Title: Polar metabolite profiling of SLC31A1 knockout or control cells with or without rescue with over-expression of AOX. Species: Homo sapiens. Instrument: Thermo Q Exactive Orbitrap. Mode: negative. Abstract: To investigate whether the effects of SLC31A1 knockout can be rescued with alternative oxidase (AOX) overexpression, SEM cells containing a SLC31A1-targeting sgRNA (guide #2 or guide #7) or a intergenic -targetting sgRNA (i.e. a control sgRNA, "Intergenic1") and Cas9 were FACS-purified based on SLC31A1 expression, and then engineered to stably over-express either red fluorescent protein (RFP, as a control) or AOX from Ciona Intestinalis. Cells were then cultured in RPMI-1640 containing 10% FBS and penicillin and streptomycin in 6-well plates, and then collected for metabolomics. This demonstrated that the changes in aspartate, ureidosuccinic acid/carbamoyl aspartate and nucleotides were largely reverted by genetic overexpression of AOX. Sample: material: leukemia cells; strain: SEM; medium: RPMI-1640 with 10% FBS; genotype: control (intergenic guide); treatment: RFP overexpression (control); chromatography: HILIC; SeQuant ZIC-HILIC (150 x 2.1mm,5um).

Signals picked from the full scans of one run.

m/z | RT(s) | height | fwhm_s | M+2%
175.486 | 373 | 4.3e5 | 7 | -
307.128 | 374 | 3.0e5 | 10 | -
154.996 | 375 | 8.8e5 | 12 | -
108.003 | 375 | 5.2e5 | 15 | -
85.029 | 375 | 4.3e5 | 10 | -
154.048 | 375 | 3.4e5 | 7 | -
625.953 | 375 | 2.3e5 | 4 | -
306.967 | 376 | 1.0e6 | 10 | -
230.982 | 376 | 9.1e5 | 14 | -
277.996 | 376 | 7.7e5 | 6 | -
143.108 | 376 | 4.2e5 | 10 | -
88.107 | 376 | 3.6e5 | 12 | -
201.021 | 376 | 3.5e5 | 6 | -
270.042 | 376 | 3.4e5 | 13 | -
396.175 | 376 | 2.8e5 | 9 | -
111.994 | 376 | 2.7e5 | 7 | -
258.000 | 378 | 7.5e5 | 6 | -
139.023 | 378 | 7.2e5 | 25 | -
174.002 | 378 | 3.9e5 | 6 | -
760.971 | 378 | 3.3e5 | 6 | -
394.884 | 379 | 7.7e5 | 20 | -
306.957 | 379 | 5.3e5 | 12 | -
307.004 | 379 | 6.8e5 | 10 | -
813.927 | 379 | 4.5e5 | 6 | -
156.001 | 379 | 4.1e5 | 6 | -
306.843 | 379 | 2.6e5 | 22 | -
625.953 | 379 | 2.1e5 | 10 | -
152.985 | 381 | 8.9e5 | 6 | -
154.047 | 381 | 2.8e5 | 15 | -
153.993 | 382 | 1.3e6 | 6 | -
352.981 | 382 | 3.7e5 | 6 | -
78.906 | 382 | 1.8e5 | 7 | -
395.926 | 383 | 6.1e5 | 33 | -
396.909 | 383 | 3.5e5 | 7 | -
395.051 | 385 | 6.7e5 | 19 | -
307.015 | 385 | 3.4e5 | 7 | -
399.960 | 385 | 2.8e5 | 12 | -
154.996 | 385 | 8.1e5 | 4 | -
157.124 | 385 | 4.0e5 | 36 | -
396.936 | 385 | 3.7e5 | 10 | -
257.945 | 386 | 2.5e5 | 7 | -
257.874 | 387 | 3.9e5 | 9 | -
111.994 | 387 | 2.0e5 | 12 | -
395.759 | 388 | 2.4e5 | 21 | -
152.985 | 388 | 1.0e6 | 10 | -
395.995 | 388 | 6.6e5 | 6 | -
164.018 | 388 | 3.8e5 | 4 | -
88.106 | 388 | 2.6e5 | 12 | -
139.985 | 388 | 2.0e5 | 9 | -
257.871 | 389 | 5.0e5 | 6 | -
126.968 | 389 | 3.6e5 | 9 | -
156.001 | 389 | 3.0e5 | 19 | -
182.995 | 389 | 2.6e5 | 6 | -
98.994 | 389 | 1.8e5 | 16 | -
395.081 | 391 | 2.1e5 | 6 | -
168.984 | 391 | 2.9e5 | 9 | -
248.974 | 391 | 2.8e5 | 9 | -
153.946 | 392 | 3.0e5 | 36 | -
288.917 | 392 | 1.5e5 | 9 | -
394.757 | 394 | 1.3e6 | 18 | -
381.989 | 394 | 2.3e5 | 7 | -
394.882 | 395 | 4.6e5 | 19 | -
812.925 | 395 | 1.3e6 | 48 | -
153.993 | 395 | 9.2e5 | 6 | -
759.975 | 395 | 7.8e5 | 49 | -
106.996 | 395 | 4.9e5 | 6 | -
587.995 | 395 | 1.2e5 | 3 | -
394.744 | 397 | 3.4e5 | 3 | -
94.996 | 397 | 3.0e5 | 9 | -
378.970 | 397 | 2.3e5 | 15 | -
88.107 | 397 | 2.2e5 | 10 | -
154.048 | 397 | 2.2e5 | 15 | -
396.183 | 397 | 2.1e5 | 8 | -
625.953 | 398 | 2.0e5 | 18 | -
112.988 | 398 | 5.6e5 | 7 | -
813.927 | 398 | 5.1e5 | 31 | -
154.996 | 398 | 5.1e5 | 16 | -
316.040 | 398 | 2.3e5 | 13 | -
156.996 | 398 | 2.3e5 | 19 | -
148.994 | 400 | 7.7e5 | 16 | -
258.095 | 400 | 2.9e5 | 15 | -
270.042 | 400 | 2.5e5 | 6 | -
137.036 | 400 | 2.0e5 | 6 | -
396.176 | 400 | 1.9e5 | 10 | -
229.992 | 400 | 1.3e5 | 6 | -
399.965 | 401 | 1.6e5 | 4 | -
168.984 | 401 | 2.0e5 | 9 | -
372.958 | 401 | 1.4e5 | 8 | -
121.030 | 403 | 1.0e6 | 85 | -
129.056 | 403 | 2.3e5 | 10 | -
277.009 | 403 | 2.2e5 | 27 | -
256.974 | 403 | 1.7e5 | 6 | -
258.089 | 403 | 1.3e5 | 13 | -
395.051 | 404 | 4.5e5 | 11 | -
584.977 | 404 | 5.0e5 | 15 | -
87.997 | 404 | 4.2e5 | 7 | -
108.003 | 404 | 2.7e5 | 6 | -
230.982 | 404 | 2.1e5 | 13 | -
568.984 | 406 | 1.1e5 | 12 | -
112.988 | 406 | 6.1e5 | 7 | -
143.108 | 406 | 4.3e5 | 13 | -
200.998 | 406 | 2.3e5 | 9 | -
171.103 | 406 | 1.3e5 | 6 | -
153.992 | 407 | 5.5e5 | 12 | -
154.963 | 407 | 3.5e5 | 7 | -
115.040 | 407 | 2.9e5 | 43 | -
396.936 | 407 | 2.0e5 | 5 | -
291.036 | 407 | 1.9e5 | 12 | -
143.072 | 407 | 1.8e5 | 15 | -
586.011 | 407 | 1.4e5 | 10 | -
88.107 | 407 | 1.4e5 | 6 | -
189.004 | 407 | 9.6e4 | 6 | -
307.130 | 407 | 8.8e4 | 8 | -
137.105 | 409 | 2.1e5 | 27 | -
761.972 | 409 | 2.0e5 | 7 | -
288.975 | 409 | 1.7e5 | 10 | -
301.057 | 409 | 1.4e5 | 16 | -
657.038 | 409 | 1.3e5 | 4 | -
247.063 | 410 | 1.0e6 | 5 | -
291.053 | 410 | 4.2e5 | 6 | -
246.067 | 410 | 1.7e5 | 7 | -
334.050 | 410 | 1.4e5 | 18 | -
290.057 | 410 | 1.2e5 | 6 | -
667.030 | 410 | 1.0e5 | 4 | -
203.037 | 410 | 1.2e6 | 9 | -
247.027 | 410 | 3.4e5 | 5 | -
124.994 | 410 | 3.0e5 | 7 | -
152.083 | 410 | 2.8e5 | 18 | -
109.041 | 410 | 2.7e5 | 19 | -
417.069 | 410 | 2.3e5 | 17 | -
220.083 | 410 | 1.7e5 | 9 | -
103.040 | 410 | 1.5e5 | 18 | -
335.063 | 411 | 1.2e6 | 19 | -
146.046 | 412 | 1.3e6 | 19 | -
142.015 | 412 | 1.2e6 | 7 | -
153.067 | 412 | 1.2e6 | 21 | -
333.047 | 412 | 1.1e6 | 18 | -
120.999 | 412 | 9.8e5 | 22 | -
163.061 | 412 | 8.0e5 | 18 | -
165.997 | 412 | 7.5e5 | 19 | -
760.970 | 412 | 5.3e5 | 24 | -
124.004 | 412 | 4.6e5 | 19 | -
318.052 | 412 | 4.5e5 | 8 | -
159.011 | 412 | 4.4e5 | 7 | -
286.920 | 412 | 3.7e5 | 52 | -
289.056 | 412 | 3.2e5 | 19 | -
126.905 | 412 | 3.1e5 | 16 | -
304.068 | 412 | 2.4e5 | 18 | -
362.043 | 412 | 1.7e5 | 4 | -
313.057 | 412 | 1.6e5 | 16 | -
229.083 | 412 | 1.6e5 | 6 | -
322.997 | 412 | 1.5e5 | 9 | -
389.053 | 412 | 1.3e5 | 8 | -
556.983 | 412 | 1.3e5 | 4 | -
289.037 | 412 | 1.2e5 | 9 | -
258.062 | 412 | 9.8e4 | 51 | -
305.069 | 412 | 9.0e4 | 4 | -
278.061 | 412 | 7.2e4 | 6 | -
556.026 | 412 | 6.7e4 | 9 | -
321.002 | 413 | 1.3e6 | 18 | -
275.041 | 413 | 7.4e5 | 23 | -
363.039 | 413 | 7.1e5 | 6 | -
594.979 | 413 | 3.0e5 | 7 | -
235.046 | 413 | 2.3e5 | 19 | -
361.023 | 413 | 2.0e5 | 11 | -
274.025 | 413 | 1.6e5 | 12 | -
258.003 | 413 | 1.0e5 | 6 | -
275.022 | 413 | 6.1e5 | 13 | -
135.057 | 413 | 4.5e5 | 34 | -
76.012 | 413 | 2.8e5 | 22 | -
203.020 | 413 | 2.5e5 | 18 | -
593.960 | 413 | 2.5e5 | 16 | -
379.979 | 413 | 2.5e5 | 40 | -
169.062 | 413 | 2.4e5 | 19 | -
110.025 | 413 | 1.9e5 | 73 | -
353.036 | 413 | 1.9e5 | 18 | -
271.058 | 413 | 1.9e5 | 4 | -
139.005 | 413 | 1.7e5 | 42 | -
439.045 | 413 | 1.3e5 | 7 | -
125.002 | 413 | 1.3e5 | 28 | -
381.970 | 413 | 1.2e5 | 10 | -
377.054 | 413 | 1.1e5 | 6 | -
154.049 | 413 | 1.1e5 | 10 | -
315.072 | 413 | 1.0e5 | 17 | -
493.064 | 413 | 9.8e4 | 17 | -
91.249 | 413 | 9.3e4 | 15 | -
165.067 | 415 | 1.1e6 | 21 | -
287.041 | 415 | 6.4e5 | 20 | -
151.051 | 415 | 6.0e5 | 18 | -
120.038 | 415 | 5.8e5 | 19 | -
116.035 | 415 | 5.2e5 | 43 | -
123.056 | 415 | 4.1e5 | 21 | -
90.028 | 415 | 2.3e5 | 24 | -
555.023 | 415 | 2.0e5 | 15 | -
294.994 | 415 | 1.6e5 | 27 | -
203.056 | 415 | 1.6e5 | 24 | -
122.007 | 415 | 1.5e5 | 18 | -
231.014 | 415 | 1.4e5 | 16 | -
151.026 | 415 | 1.2e5 | 13 | -
143.018 | 415 | 1.1e5 | 6 | -
112.041 | 415 | 1.1e5 | 7 | -
357.047 | 415 | 6.8e4 | 15 | -
557.021 | 416 | 1.1e5 | 13 | -
373.022 | 416 | 7.2e4 | 15 | -
116.072 | 416 | 1.2e6 | 18 | -
390.037 | 416 | 8.7e5 | 12 | -
319.068 | 416 | 5.2e5 | 19 | -
241.021 | 416 | 4.4e5 | 16 | -
169.014 | 416 | 3.1e5 | 25 | -
377.073 | 416 | 3.0e5 | 19 | -
141.019 | 416 | 2.6e5 | 7 | -
108.004 | 416 | 2.3e5 | 9 | -
335.017 | 416 | 2.1e5 | 33 | -
359.062 | 416 | 2.0e5 | 20 | -
336.066 | 416 | 1.9e5 | 18 | -
139.999 | 416 | 1.8e5 | 28 | -
385.053 | 416 | 1.6e5 | 11 | -
302.053 | 416 | 1.4e5 | 19 | -
280.104 | 416 | 1.3e5 | 15 | -
256.237 | 416 | 1.3e5 | 11 | -
276.044 | 416 | 1.3e5 | 12 | -
157.051 | 416 | 1.1e5 | 6 | -
192.023 | 418 | 1.4e6 | 25 | -
142.999 | 418 | 1.3e6 | 28 | -
122.086 | 418 | 8.4e5 | 16 | -
152.996 | 418 | 3.7e5 | 16 | -
137.036 | 418 | 2.4e5 | 55 | -
409.044 | 418 | 2.0e5 | 30 | -
405.069 | 418 | 1.8e5 | 19 | -
205.036 | 418 | 1.7e5 | 15 | -
320.063 | 418 | 1.6e5 | 15 | -
129.056 | 418 | 1.5e5 | 58 | -
378.989 | 418 | 1.2e5 | 15 | -
495.063 | 418 | 1.1e5 | 16 | -
145.051 | 418 | 9.3e4 | 6 | -
124.988 | 418 | 8.9e4 | 15 | -
270.042 | 418 | 8.8e4 | 12 | -
608.979 | 419 | 7.1e4 | 12 | -
273.026 | 419 | 7.0e4 | 6 | -
334.991 | 419 | 6.8e4 | 12 | -
289.029 | 419 | 1.1e6 | 16 | -
85.030 | 419 | 1.0e6 | 33 | -
384.051 | 419 | 5.5e5 | 13 | -
273.073 | 419 | 5.1e5 | 21 | 9
189.041 | 419 | 3.7e5 | 22 | -
315.036 | 419 | 2.5e5 | 20 | -
245.039 | 419 | 2.4e5 | 12 | -
234.034 | 419 | 2.4e5 | 22 | -
171.139 | 419 | 1.8e5 | 57 | -
364.973 | 419 | 1.7e5 | 7 | -
146.025 | 419 | 1.7e5 | 55 | -
385.089 | 419 | 1.6e5 | 20 | -
503.050 | 419 | 1.4e5 | 9 | -
148.033 | 419 | 1.2e5 | 52 | -
465.101 | 419 | 1.1e5 | 16 | -
111.020 | 419 | 1.1e5 | 7 | -
465.070 | 419 | 1.0e5 | 13 | -
405.028 | 419 | 9.7e4 | 18 | -
343.031 | 419 | 8.1e4 | 15 | -
319.988 | 419 | 7.7e4 | 9 | -
223.046 | 419 | 7.2e4 | 3 | -
317.052 | 420 | 1.8e5 | 16 | -
305.052 | 421 | 7.6e5 | 17 | -
71.014 | 421 | 4.6e5 | 34 | -
207.051 | 421 | 4.4e5 | 22 | -
219.051 | 421 | 3.6e5 | 25 | -
431.095 | 421 | 1.8e5 | 21 | -
137.025 | 421 | 1.5e5 | 67 | -
343.067 | 421 | 1.5e5 | 13 | -
251.077 | 421 | 1.4e5 | 21 | -
114.020 | 421 | 1.4e5 | 55 | -
273.062 | 421 | 1.3e5 | 20 | -
221.067 | 421 | 1.2e5 | 16 | -
118.030 | 421 | 1.1e5 | 51 | -
171.067 | 421 | 1.1e5 | 24 | -
125.007 | 421 | 9.5e4 | 51 | -
254.015 | 421 | 8.9e4 | 10 | -
239.020 | 421 | 8.6e4 | 6 | -
211.025 | 421 | 7.8e4 | 13 | -
390.077 | 421 | 7.4e4 | 4 | -
109.030 | 421 | 6.9e4 | 10 | -
365.031 | 422 | 2.2e5 | 16 | -
389.090 | 422 | 1.4e5 | 8 | -
298.003 | 422 | 8.5e4 | 16 | -
380.987 | 422 | 1.2e6 | 43 | -
161.009 | 422 | 1.1e6 | 21 | -
265.057 | 422 | 1.0e6 | 21 | -
231.051 | 422 | 6.2e5 | 29 | -
215.020 | 422 | 4.9e5 | 37 | -
334.023 | 422 | 3.6e5 | 13 | -
193.036 | 422 | 3.6e5 | 40 | -
365.037 | 422 | 3.1e5 | 48 | -
397.042 | 422 | 3.0e5 | 13 | -
199.025 | 422 | 2.8e5 | 25 | -
271.046 | 422 | 2.5e5 | 18 | -
201.088 | 422 | 2.4e5 | 28 | -
322.005 | 422 | 2.4e5 | 18 | -
98.025 | 422 | 2.3e5 | 66 | -
136.041 | 422 | 2.0e5 | 57 | -
72.993 | 422 | 2.0e5 | 63 | -
349.078 | 422 | 1.8e5 | 28 | -
200.057 | 422 | 1.8e5 | 27 | -
219.015 | 422 | 1.5e5 | 13 | -
112.999 | 422 | 1.1e5 | 10 | -
356.111 | 422 | 7.1e4 | 6 | -
235.035 | 422 | 6.7e4 | 4 | -
245.030 | 423 | 3.2e5 | 21 | -
463.082 | 423 | 8.4e4 | 23 | -
217.036 | 424 | 6.8e5 | 40 | -
150.002 | 424 | 4.0e5 | 21 | -
167.005 | 424 | 2.8e5 | 18 | -
159.030 | 424 | 2.4e5 | 22 | -
197.031 | 424 | 1.8e5 | 19 | -
213.041 | 424 | 1.6e5 | 36 | -
227.202 | 424 | 1.4e5 | 6 | -
152.036 | 424 | 1.3e5 | 39 | -
123.015 | 424 | 1.1e5 | 13 | -
433.063 | 424 | 1.1e5 | 17 | -
232.006 | 424 | 9.6e4 | 15 | -
124.040 | 424 | 9.6e4 | 6 | -
228.997 | 424 | 9.2e4 | 9 | -
274.481 | 424 | 8.7e4 | 7 | -
154.047 | 424 | 8.2e4 | 12 | -
535.111 | 424 | 7.4e4 | 16 | -
535.144 | 424 | 6.6e4 | 6 | -
230.011 | 425 | 8.8e5 | 16 | -
255.063 | 425 | 2.5e5 | 27 | -
113.024 | 425 | 6.2e5 | 18 | -
263.066 | 425 | 5.3e5 | 21 | -
369.003 | 425 | 2.2e5 | 55 | -
237.062 | 425 | 2.1e5 | 26 | -
115.076 | 425 | 1.6e5 | 57 | -
197.996 | 425 | 1.4e5 | 27 | -
375.057 | 425 | 1.1e5 | 21 | -
198.986 | 425 | 1.1e5 | 22 | -
112.040 | 425 | 1.0e5 | 12 | -
423.080 | 425 | 9.8e4 | 16 | -
200.986 | 425 | 7.9e4 | 7 | -
431.065 | 425 | 7.9e4 | 18 | -
228.051 | 425 | 7.2e4 | 9 | -
243.051 | 426 | 8.2e5 | 39 | -
351.012 | 426 | 4.6e5 | 60 | -
287.058 | 426 | 4.0e5 | 24 | -
261.091 | 426 | 1.1e5 | 24 | -
261.085 | 426 | 9.4e4 | 18 | -
120.070 | 427 | 6.1e5 | 16 | -
172.033 | 427 | 5.8e5 | 25 | -
242.029 | 427 | 3.7e5 | 25 | -
143.035 | 427 | 2.3e5 | 31 | -
155.035 | 427 | 1.4e5 | 43 | -
87.045 | 427 | 1.2e5 | 27 | -
241.036 | 427 | 1.1e5 | 33 | -
142.051 | 427 | 9.3e4 | 13 | -
197.046 | 427 | 7.4e4 | 6 | -
305.033 | 428 | 1.4e6 | 17 | -
293.052 | 428 | 1.4e6 | 44 | -
201.041 | 428 | 9.4e5 | 55 | -
141.020 | 428 | 6.4e5 | 46 | -
453.089 | 428 | 6.3e5 | 20 | 6
153.020 | 428 | 6.2e5 | 28 | -
460.078 | 428 | 4.7e5 | 19 | -
304.038 | 428 | 3.6e5 | 21 | -
189.021 | 428 | 3.4e5 | 13 | -
183.030 | 428 | 3.4e5 | 37 | -
183.988 | 428 | 2.1e5 | 42 | -
221.031 | 428 | 2.1e5 | 36 | -
166.015 | 428 | 1.7e5 | 58 | -
225.041 | 428 | 1.4e5 | 26 | -
286.062 | 428 | 1.3e5 | 14 | -
96.009 | 428 | 1.3e5 | 51 | -
382.983 | 428 | 1.1e5 | 26 | -
191.029 | 428 | 1.1e5 | 6 | -
244.055 | 428 | 1.1e5 | 18 | -
485.078 | 428 | 9.9e4 | 15 | -
130.999 | 428 | 9.3e4 | 13 | -
563.107 | 428 | 9.2e4 | 24 | -
239.020 | 428 | 8.6e4 | 7 | -
197.994 | 428 | 8.6e4 | 12 | -
201.982 | 428 | 8.4e4 | 9 | -
188.025 | 428 | 7.5e4 | 6 | -
280.983 | 428 | 7.2e4 | 12 | -
573.092 | 428 | 6.8e4 | 33 | -
457.084 | 428 | 6.8e4 | 4 | -
173.046 | 428 | 6.5e4 | 18 | -
127.004 | 430 | 7.0e5 | 25 | -
151.061 | 430 | 3.1e5 | 18 | -
144.030 | 430 | 2.0e5 | 57 | -
108.004 | 430 | 1.9e5 | 48 | -
288.918 | 430 | 1.8e5 | 42 | -
197.977 | 430 | 1.2e5 | 18 | -
164.028 | 430 | 9.7e4 | 19 | -
233.067 | 430 | 9.1e4 | 4 | -
151.994 | 430 | 7.4e4 | 13 | -
475.070 | 431 | 7.6e4 | 19 | -
125.024 | 431 | 2.5e5 | 54 | -
532.120 | 431 | 1.9e5 | 21 | -
187.098 | 431 | 1.5e5 | 28 | -
259.046 | 433 | 7.3e5 | 45 | -
297.047 | 433 | 3.2e5 | 18 | -
214.036 | 433 | 2.1e5 | 21 | -
